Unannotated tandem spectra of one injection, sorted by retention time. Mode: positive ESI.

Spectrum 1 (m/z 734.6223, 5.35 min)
++++, >50%: m/z 734.616
+++, 15-50%: m/z 732.664
++, 4-15%: m/z 731.655 615.531 692.575 616.538
+, <4%: m/z 614.598 731.553 732.463 613.594 731.488

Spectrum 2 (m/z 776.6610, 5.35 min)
++++, >50%: m/z 776.659
++, 4-15%: m/z 774.716 774.656 773.627 734.611 184.052
+, <4%: m/z 657.647 657.578 773.476

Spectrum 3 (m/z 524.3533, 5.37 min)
++++, >50%: m/z 524.353
++, 4-15%: m/z 265.100 264.092 290.112
+, <4%: m/z 332.156 319.156 522.595 302.147 276.095 307.212 521.491 387.221 372.191 522.497 522.362

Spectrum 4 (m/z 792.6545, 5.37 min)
++++, >50%: m/z 792.653
+++, 15-50%: m/z 790.673
++, 4-15%: m/z 657.574 672.594 789.645
+, <4%: m/z 789.704 750.597 673.597 752.598 658.574 555.463

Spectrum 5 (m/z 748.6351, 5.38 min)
++++, >50%: m/z 748.635
+++, 15-50%: m/z 746.681 629.555
++, 4-15%: m/z 706.576 746.585 745.667
+, <4%: m/z 745.726 746.483 627.599 707.595 569.499 628.603 105.040 610.549 683.649 630.552 745.475 219.159

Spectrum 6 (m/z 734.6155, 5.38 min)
++++, >50%: m/z 734.622
+++, 15-50%: m/z 732.669
++, 4-15%: m/z 692.564 613.583 615.542 731.655 614.589
+, <4%: m/z 731.479 731.730 668.635 105.040 122.068 732.462 450.377

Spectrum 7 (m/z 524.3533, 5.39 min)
++++, >50%: m/z 524.353
++, 4-15%: m/z 265.098 264.093 290.109 521.494 332.158
+, <4%: m/z 522.497 291.110 276.094 318.141 307.216 319.154 105.042 165.105 333.162 522.589 305.136 122.042 279.106 387.215 286.147

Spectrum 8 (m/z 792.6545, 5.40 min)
++++, >50%: m/z 792.653
+++, 15-50%: m/z 790.674
++, 4-15%: m/z 789.649 657.580 790.599
+, <4%: m/z 672.602 537.462 789.750 671.619

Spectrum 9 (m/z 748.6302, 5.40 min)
++++, >50%: m/z 748.633
+++, 15-50%: m/z 746.681
++, 4-15%: m/z 629.551 630.562 587.503
+, <4%: m/z 706.578 707.572 628.606 616.550 746.486 121.038 633.506 682.672 707.612 627.601 745.683

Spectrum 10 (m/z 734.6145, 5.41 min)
++++, >50%: m/z 732.666
+++, 15-50%: m/z 614.585 615.535
++, 4-15%: m/z 613.591 692.557 731.572 616.531 731.674 732.522 121.038 615.598 671.562 693.589 573.494 692.610

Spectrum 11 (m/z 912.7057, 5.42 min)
++++, >50%: m/z 912.706
++, 4-15%: m/z 262.129 616.396
+, <4%: m/z 503.305 376.204 799.624 617.396 366.182 672.520 224.150 673.527 558.450 377.212 479.271 800.628 510.388 517.388 474.289 618.402 104.078 674.525 263.130 757.578 552.276

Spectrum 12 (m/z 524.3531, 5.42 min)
++++, >50%: m/z 524.353
++, 4-15%: m/z 265.099 264.094 290.111
+, <4%: m/z 276.094 521.485 266.104 522.592 291.109 332.161 319.153 304.126 187.091 387.217 318.141 344.160 302.142 286.145 522.491 305.135 123.052 370.216

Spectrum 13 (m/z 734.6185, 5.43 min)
++++, >50%: m/z 734.619
+++, 15-50%: m/z 732.662
++, 4-15%: m/z 693.569 692.578 615.536 105.041 613.590
+, <4%: m/z 731.504 668.640 731.667 732.495 731.571 652.526 732.446 177.141 573.490

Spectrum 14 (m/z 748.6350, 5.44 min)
++++, >50%: m/z 748.634
+++, 15-50%: m/z 746.680
++, 4-15%: m/z 629.552 746.599 706.576
+, <4%: m/z 745.641 628.597 627.595 707.584 587.500 630.559 746.512 745.561 664.043 545.456 615.527 709.379 682.646

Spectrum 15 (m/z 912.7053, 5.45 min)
++++, >50%: m/z 912.707
++, 4-15%: m/z 616.393 262.129 503.307
+, <4%: m/z 376.204 617.398 799.618 672.518 224.149 673.524 366.180 800.622 239.073 474.292 479.267 504.316 558.451 104.079 225.150 758.579 246.133 559.450 757.579 263.133 377.214 644.494 510.394 618.404

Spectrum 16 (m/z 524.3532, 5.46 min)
++++, >50%: m/z 524.353
++, 4-15%: m/z 264.091 265.099 290.111
+, <4%: m/z 332.157 276.093 291.111 387.213 319.149 318.139 521.488 116.025 372.193 266.101 304.123 305.134 320.153 388.217 522.579 187.092 419.214 333.157 223.081 288.165 469.275

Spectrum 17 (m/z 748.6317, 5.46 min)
++++, >50%: m/z 748.630
+++, 15-50%: m/z 746.684
++, 4-15%: m/z 629.551 746.602 630.552 706.582 628.602 627.606 745.680
+, <4%: m/z 587.505 226.201 745.579 423.205 664.036 588.508 709.388 165.106 509.424 682.644

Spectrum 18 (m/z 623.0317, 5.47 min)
++++, >50%: m/z 623.031 540.004
+++, 15-50%: m/z 477.985 558.015 475.989 393.964 455.983
++, 4-15%: m/z 415.966 413.971 331.944 541.008 351.952 289.931 457.979 290.916 395.959
+, <4%: m/z 373.957 353.947

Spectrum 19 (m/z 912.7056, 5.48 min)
++++, >50%: m/z 912.706
++, 4-15%: m/z 616.391 262.128
+, <4%: m/z 376.205 503.305 672.521 617.395 799.619 263.132 479.267 504.310 224.148 800.624 558.447 757.571 366.189 377.206 674.523 644.487 673.526 474.292 104.078 639.288

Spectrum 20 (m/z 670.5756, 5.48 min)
++++, >50%: m/z 670.575
+++, 15-50%: m/z 374.259
++, 4-15%: m/z 375.262 283.253 311.284
+, <4%: m/z 668.599 668.549 284.256 376.268 167.048 312.284 633.463 632.464 667.612 634.463 668.701 248.185 667.570 668.366

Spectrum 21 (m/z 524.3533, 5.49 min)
++++, >50%: m/z 524.353
++, 4-15%: m/z 264.093 265.098 290.109
+, <4%: m/z 332.159 276.091 318.142 266.103 319.149 522.594 333.163 387.217 521.488 187.093 304.127 255.160 116.025 302.150 291.113 267.101 372.189 297.094 358.183 277.091 105.043 121.036 288.164

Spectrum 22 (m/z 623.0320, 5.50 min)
++++, >50%: m/z 623.032 540.004
+++, 15-50%: m/z 477.985 558.015 393.964 475.990 455.983
++, 4-15%: m/z 413.971 415.967 331.945 541.007 351.952 289.931 457.978 353.948 373.958 478.982 290.916
+, <4%: m/z 395.960 291.928 269.924 287.936

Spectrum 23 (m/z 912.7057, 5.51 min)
++++, >50%: m/z 912.705
++, 4-15%: m/z 262.128 616.394
+, <4%: m/z 503.306 376.200 617.397 672.520 479.272 366.185 504.310 224.148 799.624 673.520 800.623 558.451 377.206 639.284 239.074 104.078 377.238

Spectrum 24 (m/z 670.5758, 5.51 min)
++++, >50%: m/z 670.576
+++, 15-50%: m/z 374.259
++, 4-15%: m/z 375.263 283.251 311.283
+, <4%: m/z 668.593 312.288 667.593 167.048 632.456 376.264 284.261 248.183 390.259 634.464

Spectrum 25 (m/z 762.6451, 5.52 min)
++++, >50%: m/z 762.649
+++, 15-50%: m/z 760.694
++, 4-15%: m/z 760.596 643.567 720.619 722.586 759.672
+, <4%: m/z 760.547 759.460 629.539 759.605 121.040 299.050 239.077 529.819 644.577 203.127

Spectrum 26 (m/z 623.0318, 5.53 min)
++++, >50%: m/z 623.032 540.004
+++, 15-50%: m/z 477.985 558.015 393.965 475.989 455.983
++, 4-15%: m/z 415.965 413.972 541.006 331.944 351.952 289.931 457.980
+, <4%: m/z 353.948 478.985 269.923 395.960 373.957 291.927 290.917

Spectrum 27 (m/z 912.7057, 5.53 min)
++++, >50%: m/z 912.705
++, 4-15%: m/z 262.128 616.393
+, <4%: m/z 503.308 376.202 672.517 799.623 479.266 617.395 263.133 558.448 504.309 673.527 800.623 377.243 366.180 224.148 510.390 757.581 559.450 480.272

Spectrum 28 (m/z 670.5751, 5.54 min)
++++, >50%: m/z 670.575
+++, 15-50%: m/z 374.260
++, 4-15%: m/z 375.263 311.284
+, <4%: m/z 283.252 668.606 284.254 167.047 632.464 248.183 312.285 376.262 667.537 668.461 334.225

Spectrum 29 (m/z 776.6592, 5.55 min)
++++, >50%: m/z 776.661
+++, 15-50%: m/z 774.712
++, 4-15%: m/z 774.634 773.630 657.577 734.620
+, <4%: m/z 655.641 616.524 658.585 492.141 736.611 121.037 184.055 615.540 774.573

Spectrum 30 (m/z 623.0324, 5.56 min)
++++, >50%: m/z 623.032 540.004
+++, 15-50%: m/z 477.986 558.015 393.964 475.990 455.983
++, 4-15%: m/z 413.971 415.967 331.945 541.008 351.952 289.933 457.980
+, <4%: m/z 353.947 287.936 373.956 478.986 125.966

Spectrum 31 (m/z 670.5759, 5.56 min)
++++, >50%: m/z 670.575
+++, 15-50%: m/z 374.259
++, 4-15%: m/z 375.262
+, <4%: m/z 283.252 311.284 668.618 668.547 668.441 167.042 376.269 312.286 634.464 632.459 284.259 633.464 248.184

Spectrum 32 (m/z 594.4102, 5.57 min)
++++, >50%: m/z 224.149
+++, 15-50%: m/z 592.549 225.150
++, 4-15%: m/z 591.563 210.130 383.218 411.245 472.482 116.029 384.224 105.041
+, <4%: m/z 98.033 551.256

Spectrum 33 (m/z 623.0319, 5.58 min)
++++, >50%: m/z 623.032 540.004
+++, 15-50%: m/z 477.986 558.015 393.964 475.990 455.983
++, 4-15%: m/z 415.967 413.971 331.945 541.006 351.952 289.931 457.979 269.924 290.917 373.958 353.947 478.985
+, <4%: m/z 559.016 333.940 291.928

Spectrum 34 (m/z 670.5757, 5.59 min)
++++, >50%: m/z 670.575
+++, 15-50%: m/z 374.259
++, 4-15%: m/z 375.264 283.251 311.284
+, <4%: m/z 668.554 668.618 248.182 376.267 312.283 632.466 334.226 167.047 668.444 284.254 667.533

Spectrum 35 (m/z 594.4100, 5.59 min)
++++, >50%: m/z 224.148
+++, 15-50%: m/z 592.552 591.568
++, 4-15%: m/z 225.151 383.211 240.144 105.040 301.127 210.132
+, <4%: m/z 121.038 123.012 411.247 463.313 311.280

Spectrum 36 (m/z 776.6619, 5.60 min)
++++, >50%: m/z 776.659
+++, 15-50%: m/z 774.707
++, 4-15%: m/z 773.622 734.607 773.687
+, <4%: m/z 657.583 735.621 774.563 658.594 659.297 773.733 655.628 736.609 492.152 454.157 643.559 656.636 161.108

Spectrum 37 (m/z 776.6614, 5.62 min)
++++, >50%: m/z 776.663
+++, 15-50%: m/z 774.714
++, 4-15%: m/z 773.623
+, <4%: m/z 643.565 658.591 657.576 659.285 735.600 736.635 773.528 774.530 655.637 251.106 772.667 641.636

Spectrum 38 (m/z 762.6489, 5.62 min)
++++, >50%: m/z 762.647
+++, 15-50%: m/z 760.694
++, 4-15%: m/z 760.619
+, <4%: m/z 641.618 759.630 720.598 759.535 760.524 643.562 759.689 149.020 721.609 121.037 629.562 559.471 722.574 627.604 331.315 109.073 759.756 165.105 299.046

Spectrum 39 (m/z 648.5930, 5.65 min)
++++, >50%: m/z 226.200
+++, 15-50%: m/z 268.251 504.512 227.205
++, 4-15%: m/z 156.117 170.134 142.099 505.513 269.252 195.156 177.144 546.555
+, <4%: m/z 198.165 212.185 111.090 184.151 646.560 97.072 266.232 547.554 646.511 105.041 646.628 178.145

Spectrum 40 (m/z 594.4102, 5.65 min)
++++, >50%: m/z 224.148
+++, 15-50%: m/z 592.549 225.152 591.567
++, 4-15%: m/z 411.241 105.042 100.083 181.095 226.150
+, <4%: m/z 210.135 413.251 223.080 503.246 355.062

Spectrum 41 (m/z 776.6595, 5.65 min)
++++, >50%: m/z 776.662
++, 4-15%: m/z 774.707 773.645
+, <4%: m/z 734.611 657.579 656.652 659.296 715.648 773.575 655.651 184.056 737.624 344.319 441.220 495.344 105.039 657.636 293.133

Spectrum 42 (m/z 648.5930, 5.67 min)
++++, >50%: m/z 226.200
+++, 15-50%: m/z 268.251 504.512
++, 4-15%: m/z 227.204 505.513 156.115 195.155 142.099 269.254 170.134 177.142 547.565
+, <4%: m/z 97.072 370.287 111.089 83.054 114.064 128.080 184.149 212.182 506.519 546.562 109.073 125.108

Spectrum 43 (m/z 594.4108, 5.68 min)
++++, >50%: m/z 224.149
+++, 15-50%: m/z 592.545
++, 4-15%: m/z 225.153 210.133 591.566 411.239 472.488
+, <4%: m/z 592.424 121.076 240.146 336.200

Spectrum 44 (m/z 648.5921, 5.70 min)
++++, >50%: m/z 226.200
+++, 15-50%: m/z 268.250 504.512 227.204
++, 4-15%: m/z 170.133 142.098 156.116 505.511 195.154 177.143 269.256 546.558 139.087
+, <4%: m/z 111.090 547.558 97.072 184.151 212.183 228.210 238.205 559.274 85.071 158.095 128.082 125.105

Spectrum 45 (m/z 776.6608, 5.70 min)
++++, >50%: m/z 776.665
+++, 15-50%: m/z 774.711
++, 4-15%: m/z 773.621 774.634 734.608
+, <4%: m/z 735.619 657.585 736.598 429.788 656.642 630.551 643.569 573.493 523.439 658.586 657.642 773.748

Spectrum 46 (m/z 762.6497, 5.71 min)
++++, >50%: m/z 762.652
+++, 15-50%: m/z 760.696
++, 4-15%: m/z 759.486 720.602
+, <4%: m/z 759.577 759.663 601.516 642.625 629.560 643.621 760.527 281.040 644.575 760.473 758.706 696.670 355.059

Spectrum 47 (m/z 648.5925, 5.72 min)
++++, >50%: m/z 226.201
+++, 15-50%: m/z 268.250 504.511 227.204
++, 4-15%: m/z 505.516 170.133 156.115 142.099 111.089 269.256 195.155 177.144
+, <4%: m/z 559.275 546.570 633.311 646.567 414.372 97.072 645.585 547.560 370.287 83.053 149.111 506.522 645.482

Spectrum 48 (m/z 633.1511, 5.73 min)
++++, >50%: m/z 633.151
+++, 15-50%: m/z 357.061
++, 4-15%: m/z 356.062 355.058 559.268 225.047 358.061 285.995 301.050 299.056 223.047 631.519 619.300 73.012 361.018 227.017 287.002 359.022 224.048
+, <4%: m/z 239.071 303.017 226.030 630.580 284.999 630.538 121.035 432.081 105.041

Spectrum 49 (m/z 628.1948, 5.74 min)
++++, >50%: m/z 355.062
+++, 15-50%: m/z 299.051 223.048 356.061 284.998 625.038 359.022 225.029 371.094 281.040 266.986 357.058
++, 4-15%: m/z 300.050 283.249 286.996 285.995 360.018 429.087 301.045 626.568 167.033 149.021 341.010 372.100 226.029 73.013 373.074 625.534

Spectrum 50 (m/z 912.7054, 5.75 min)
++++, >50%: m/z 912.705
++, 4-15%: m/z 262.128 616.394
+, <4%: m/z 503.307 376.203 617.395 672.517 799.619 366.181 504.308 263.131 479.269 224.148 800.622 558.450 673.524 474.289 757.573 377.227 239.075 377.209

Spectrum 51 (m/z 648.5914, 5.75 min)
++++, >50%: m/z 226.200
+++, 15-50%: m/z 268.250 504.511 227.204 559.267
++, 4-15%: m/z 170.133 633.303 142.099 505.516 269.252 634.316 587.269 177.143 156.116 546.558 195.156 560.267
+, <4%: m/z 97.072 111.088 370.288

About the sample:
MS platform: impact HD
Run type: pooled QC
Study: Moorena bouillonii extracts
Keywords: Cyanobacterium, Moorena bouillonii
